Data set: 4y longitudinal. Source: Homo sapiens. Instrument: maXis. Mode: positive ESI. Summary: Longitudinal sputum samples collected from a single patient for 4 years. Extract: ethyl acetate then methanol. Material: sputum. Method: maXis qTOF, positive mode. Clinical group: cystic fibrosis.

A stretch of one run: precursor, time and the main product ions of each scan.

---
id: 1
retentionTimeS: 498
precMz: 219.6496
mz: [95.0849, 98.9789, 99.1049, 111.1202, 112.9914, 118.9965, 121.1073, 122.9540, 131.0045, 132.0038, 149.0135, 151.0158, 153.0329, 157.0498, 162.9352, 167.0277, 171.0877, 181.0505, 195.0726, 199.0577, 199.9938, 203.0592, 209.0873]
height: [2964, 2454, 648, 3193, 5044, 2778, 2454, 2037, 10000, 2454, 3103, 2407, 3286, 2454, 2268, 3010, 2177, 1666, 3843, 2361, 2084, 1852, 2546]

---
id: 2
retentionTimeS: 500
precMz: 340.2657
mz: [93.0677, 135.0013, 149.1263, 157.0648, 161.1137, 167.1461, 175.1438, 189.0392, 201.1805, 209.0835, 236.2450, 245.1089, 255.1650, 257.1240, 257.1463, 259.1320, 265.1446, 265.2581, 271.0918, 273.1437, 276.9659, 283.1573, 297.1745, 321.2118, 322.2076, 324.2328, 333.2501, 340.2695]
height: [4463, 5076, 4155, 4076, 3307, 3462, 3615, 3386, 4539, 3691, 3847, 4847, 3847, 3847, 3770, 4076, 3386, 3923, 3386, 4231, 4308, 4076, 4231, 10000, 6382, 3307, 3539, 3386]

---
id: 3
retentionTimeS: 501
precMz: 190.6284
mz: [110.0174, 112.0853, 121.0766, 133.0393, 134.0969, 135.9799, 146.1014, 146.9494, 149.1231, 150.1205, 160.1199, 163.1207]
height: [2393, 2761, 7607, 3865, 3865, 2700, 2515, 2883, 10000, 3435, 3496, 3130]

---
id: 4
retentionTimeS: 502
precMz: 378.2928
mz: [95.0849, 103.0198, 111.1171, 112.0281, 131.0009, 149.0156, 191.0242, 208.1431, 217.1454, 223.0507, 224.0513, 224.0901, 227.0372, 245.1603, 246.1619, 247.1522, 254.1655, 267.2680, 307.1165, 323.2286, 324.2376, 341.2384, 341.3078, 342.2402, 342.3005, 359.2478, 360.2534, 378.2924]
height: [1344, 690, 899, 5430, 3606, 872, 745, 1199, 1199, 7793, 845, 718, 627, 10000, 1154, 663, 1653, 1544, 663, 3960, 745, 3215, 2244, 1272, 1008, 3933, 745, 2715]

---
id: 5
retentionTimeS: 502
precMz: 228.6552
mz: [90.9487, 95.0888, 112.9889, 113.9896, 114.9862, 123.1152, 131.0037, 133.0072, 134.9954, 149.0141, 149.9855, 150.0147, 167.0223, 175.1307, 192.1219, 227.0972]
height: [3369, 2445, 1740, 3152, 2554, 3044, 10000, 2610, 3914, 5542, 652, 2881, 3206, 2391, 1087, 4946]

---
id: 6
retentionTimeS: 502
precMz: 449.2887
mz: [92.1006, 172.9567, 197.0747, 219.1011, 237.1115, 265.1414, 268.8910, 305.0935, 327.2104, 329.2471, 330.2525, 339.2204, 345.2400, 359.2352, 361.8576, 363.2435, 373.2581, 381.3036, 382.3109, 383.3062, 386.7861, 387.2677, 391.2531, 403.2839, 404.2717, 408.2631, 447.2789, 447.3462]
height: [1272, 1821, 1065, 756, 1409, 1993, 997, 1649, 1272, 4089, 2096, 1581, 1753, 1683, 790, 2268, 1615, 10000, 1855, 1478, 859, 1581, 894, 894, 928, 1340, 1306, 1443]

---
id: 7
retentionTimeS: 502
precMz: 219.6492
mz: [95.0843, 96.0909, 98.9766, 100.9883, 112.9927, 116.9279, 116.9881, 131.0029, 132.0060, 133.0396, 133.0967, 133.9960, 134.9954, 149.0126, 151.0085, 159.1117, 167.0255, 170.9628, 171.0123, 189.1377]
height: [1516, 1031, 3389, 1642, 3325, 1242, 1411, 10000, 1473, 1558, 1074, 1221, 569, 5537, 1031, 1263, 947, 1494, 1263, 1473]

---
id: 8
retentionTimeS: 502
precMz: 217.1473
mz: [98.9880, 100.9901, 109.1018, 112.9914, 131.0023, 131.1386, 134.1135, 149.0130, 159.0088, 168.0272, 172.0314, 187.1286, 201.1523]
height: [1869, 1869, 1661, 3391, 10000, 484, 1522, 4915, 1522, 1833, 727, 1418, 1833]

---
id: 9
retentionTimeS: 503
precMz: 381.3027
mz: [112.0284, 112.9901, 114.0257, 116.9795, 131.0016, 131.0315, 134.9954, 143.0052, 149.0142, 154.0119, 155.0088, 222.7663, 223.0506, 225.0385, 227.0462, 234.1055, 305.2187, 323.2285, 324.2252, 325.2549, 326.2126, 339.2094, 341.2449, 342.2403, 349.2304, 359.2470, 360.2583, 381.2984]
height: [6196, 2830, 3562, 2781, 9414, 2634, 3074, 3464, 5903, 2292, 2292, 2390, 5366, 2537, 2781, 2195, 2488, 10000, 4390, 3755, 2390, 2195, 6538, 6343, 2732, 6782, 6392, 5171]

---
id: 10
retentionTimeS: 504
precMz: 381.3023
mz: [112.0290, 112.9910, 131.0012, 132.0015, 134.9964, 135.0786, 149.0092, 150.0123, 223.0530, 224.0482, 226.1564, 227.0435, 260.1357, 322.2184, 323.2274, 324.2271, 325.2334, 327.2177, 328.2228, 341.2416, 342.2412, 343.2416, 345.2326, 359.2481, 360.2535, 361.2560, 377.2522, 381.3024]
height: [1526, 1526, 4644, 1526, 2576, 1932, 4136, 1593, 3186, 1694, 1593, 2034, 1661, 1526, 3118, 1526, 1559, 1526, 1763, 10000, 3762, 1661, 1593, 2407, 3052, 1932, 1526, 2983]

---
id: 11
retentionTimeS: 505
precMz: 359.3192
mz: [91.0589, 95.0861, 96.0889, 97.1021, 98.0990, 101.0661, 103.0788, 109.1022, 110.1036, 111.1161, 117.0971, 123.1185, 124.1173, 124.9949, 125.1318, 137.1343, 145.1240, 158.9636, 207.2094, 213.0804, 233.2111, 247.2510, 249.2611, 285.2772, 286.2771, 339.2607, 341.2339, 341.3030]
height: [912, 7803, 1360, 1415, 1024, 1248, 2310, 10000, 2588, 1099, 1043, 2571, 1080, 1192, 1061, 1863, 931, 1192, 987, 1229, 1006, 931, 1061, 1937, 1006, 1080, 1155, 931]

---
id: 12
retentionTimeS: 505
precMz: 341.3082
mz: [95.0849, 123.1187, 151.1430, 153.1191, 161.0329, 163.1308, 183.0591, 220.0448, 234.8949, 249.1197, 273.1141, 313.2082, 317.9386, 322.2648, 323.2481, 339.2241, 341.3093]
height: [10000, 6484, 4595, 1171, 4233, 2522, 3784, 6035, 4595, 4233, 1081, 4685, 4775, 2974, 4504, 1892, 3513]
